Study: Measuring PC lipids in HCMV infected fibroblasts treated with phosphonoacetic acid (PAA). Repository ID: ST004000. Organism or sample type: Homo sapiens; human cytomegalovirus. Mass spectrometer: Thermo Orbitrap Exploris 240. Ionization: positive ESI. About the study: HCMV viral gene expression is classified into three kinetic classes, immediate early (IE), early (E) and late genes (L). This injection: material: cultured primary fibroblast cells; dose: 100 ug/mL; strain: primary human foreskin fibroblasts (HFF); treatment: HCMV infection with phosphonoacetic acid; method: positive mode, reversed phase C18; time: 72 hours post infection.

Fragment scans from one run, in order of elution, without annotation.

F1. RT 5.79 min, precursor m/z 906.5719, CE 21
(205.1231 16) / (219.1747 24) / (221.0842 17) / (299.0618 16) / (299.2820 17) / (355.0700 19)
(430.0831 21) / (436.4653 16) / (443.1701 100) / (444.1719 89) / (499.2324 17) / (500.2337 34)
(556.2987 43) / (591.2221 25) / (592.2238 25) / (609.2332 43) / (610.2351 80) / (624.9908 16)

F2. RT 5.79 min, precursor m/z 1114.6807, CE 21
(156.9292 6) / (160.9129 6) / (186.0226 7) / (237.1121 56) / (293.1743 43) / (511.5728 6)
(745.4517 7) / (787.4849 7) / (819.4672 10) / (875.5304 9) / (1041.6022 12) / (1097.6558 24)
(1114.6807 100)

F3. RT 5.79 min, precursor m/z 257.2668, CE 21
(93.1262 1) / (95.8676 1) / (195.0124 1) / (257.2669 100)

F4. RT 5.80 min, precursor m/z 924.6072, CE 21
(117.0908 39) / (383.3020 33) / (387.7017 32) / (391.8395 33) / (413.2647 42) / (439.0821 29)
(494.6037 32) / (535.0521 39) / (607.7682 33) / (657.4758 100) / (664.5610 32) / (739.3633 38)
(828.1700 35)

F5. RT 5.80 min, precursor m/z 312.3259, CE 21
(122.8930 1) / (136.9290 1) / (203.0852 5) / (235.0626 1) / (312.3259 100)

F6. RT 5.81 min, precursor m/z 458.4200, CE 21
(88.1122 100) / (113.9433 27) / (226.0375 23) / (310.8476 26)

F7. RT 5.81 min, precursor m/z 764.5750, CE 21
(102.1277 100) / (141.0396 6) / (158.9643 9) / (184.0732 40) / (185.0777 6) / (203.0857 38)
(375.0181 6) / (375.0495 6) / (376.0666 6) / (413.2658 15) / (430.3967 5) / (492.8830 6)
(531.6740 6) / (559.1675 7) / (764.5770 47)

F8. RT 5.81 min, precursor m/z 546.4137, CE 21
(129.1160 19) / (152.0046 22) / (156.1382 100) / (211.1899 18) / (224.7542 22) / (229.0800 21)
(371.0391 20) / (373.4238 19) / (387.9720 21) / (419.0891 19)

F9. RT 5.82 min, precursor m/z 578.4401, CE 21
(70.0223 69) / (102.1276 94) / (104.1070 100) / (184.0738 89) / (200.8528 65) / (328.0050 70)
(535.7307 89)

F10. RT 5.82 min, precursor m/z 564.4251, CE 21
(68.9063 100) / (83.9271 100) / (114.9532 86) / (134.9618 92) / (187.8284 97)

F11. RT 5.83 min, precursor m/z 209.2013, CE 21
(149.0233 28) / (167.0340 4) / (209.2011 100)

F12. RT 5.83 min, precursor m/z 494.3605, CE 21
(102.1277 100) / (103.1310 43) / (104.1344 5) / (494.3603 16)

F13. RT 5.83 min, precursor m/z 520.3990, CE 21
(66.0501 86) / (79.8809 72) / (102.1277 100) / (140.9158 77) / (346.8702 78)

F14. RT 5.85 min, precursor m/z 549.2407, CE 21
(61.0464 18) / (62.9391 18) / (74.0046 19) / (91.0893 17) / (103.1087 23) / (209.0343 19)
(233.2530 19) / (413.2651 100) / (549.2391 38)

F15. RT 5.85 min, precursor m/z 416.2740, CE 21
(79.0098 5) / (92.0999 5) / (210.1271 4) / (220.1646 5) / (236.8621 5) / (334.8748 5)
(342.1930 5) / (347.6738 4) / (362.1811 5) / (407.3257 4) / (416.2753 100)

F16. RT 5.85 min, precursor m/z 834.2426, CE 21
(128.0967 8) / (184.0738 9) / (221.0845 10) / (281.0512 11) / (286.9425 9) / (355.0699 20)
(356.0707 9) / (357.0676 19) / (413.2674 9) / (641.2549 8) / (747.4924 16) / (834.2383 100)

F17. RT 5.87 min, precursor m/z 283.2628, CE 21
(89.0599 7) / (133.0802 5) / (133.0863 6) / (145.1179 4) / (150.0136 5) / (248.2475 4)
(283.2628 100)

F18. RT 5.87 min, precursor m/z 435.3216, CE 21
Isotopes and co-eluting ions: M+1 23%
(131.1291 30) / (213.8962 24) / (250.9389 24) / (380.3594 31) / (435.3236 100)

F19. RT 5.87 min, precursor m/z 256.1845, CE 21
(88.0756 1) / (194.0093 6) / (256.1842 100)

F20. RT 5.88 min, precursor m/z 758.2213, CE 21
(149.0446 14) / (184.0733 100) / (281.0502 18) / (282.0508 13) / (299.0618 35) / (300.0625 21)
(342.0190 9) / (356.0704 13) / (359.0282 10) / (360.0282 12) / (415.0361 14) / (416.0359 9)
(429.0881 14) / (430.0887 16) / (503.1082 10) / (504.1071 12) / (625.0231 6) / (644.0146 7)

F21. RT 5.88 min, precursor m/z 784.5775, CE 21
(144.8568 16) / (179.9007 17) / (184.0732 94) / (203.0851 57) / (226.7416 17) / (235.0876 15)
(255.0844 14) / (393.2974 100) / (394.3016 83) / (394.3460 36) / (404.4143 16) / (413.2671 64)
(414.2704 51) / (460.7769 16) / (642.8082 18) / (675.7603 16) / (702.8259 16) / (784.5667 42)

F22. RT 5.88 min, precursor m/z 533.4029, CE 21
(86.1033 27) / (108.0061 22) / (117.1257 22) / (142.1227 67) / (217.1074 24) / (262.0505 22)
(286.9845 22) / (297.7635 21) / (307.3795 26) / (413.2670 100)

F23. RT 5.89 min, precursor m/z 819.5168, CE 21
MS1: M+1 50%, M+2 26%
(184.0734 34) / (202.0899 27) / (344.8811 17) / (400.2794 16) / (421.8940 13) / (429.2395 100)
(488.4110 14) / (538.9260 16) / (575.9128 19)

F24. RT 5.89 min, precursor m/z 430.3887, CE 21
(60.0808 100) / (64.0517 7) / (76.0518 7) / (98.9840 13) / (158.9640 86) / (203.1288 7)
(249.0766 7) / (254.8853 8) / (302.1574 7) / (309.9652 7) / (430.3889 34)

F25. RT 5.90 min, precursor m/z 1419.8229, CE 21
(151.9715 100) / (205.0282 90) / (244.3070 92) / (258.1394 94) / (861.5159 92)

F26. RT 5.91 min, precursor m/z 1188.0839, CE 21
(202.7765 96) / (249.9300 82) / (259.1336 81) / (320.9266 92) / (344.7188 95) / (740.4097 98)
(1132.3634 100)

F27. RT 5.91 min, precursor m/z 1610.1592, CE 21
(159.3797 86) / (187.1631 82) / (206.8378 69) / (219.2361 81) / (221.4570 80) / (227.9041 80)
(243.6349 77) / (310.8316 81) / (489.5255 78) / (843.0246 90) / (872.2144 81) / (1104.5708 95)
(1221.0894 100)

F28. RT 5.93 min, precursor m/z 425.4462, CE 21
(105.9431 19) / (158.9638 100) / (239.1493 19) / (283.7568 18) / (362.8249 16) / (369.2780 28)

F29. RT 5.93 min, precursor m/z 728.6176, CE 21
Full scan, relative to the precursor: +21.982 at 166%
(184.0735 100) / (423.5212 32) / (525.3011 32) / (537.3405 28)

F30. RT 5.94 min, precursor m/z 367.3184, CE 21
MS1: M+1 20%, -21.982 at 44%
(285.2986 1) / (367.3184 100)
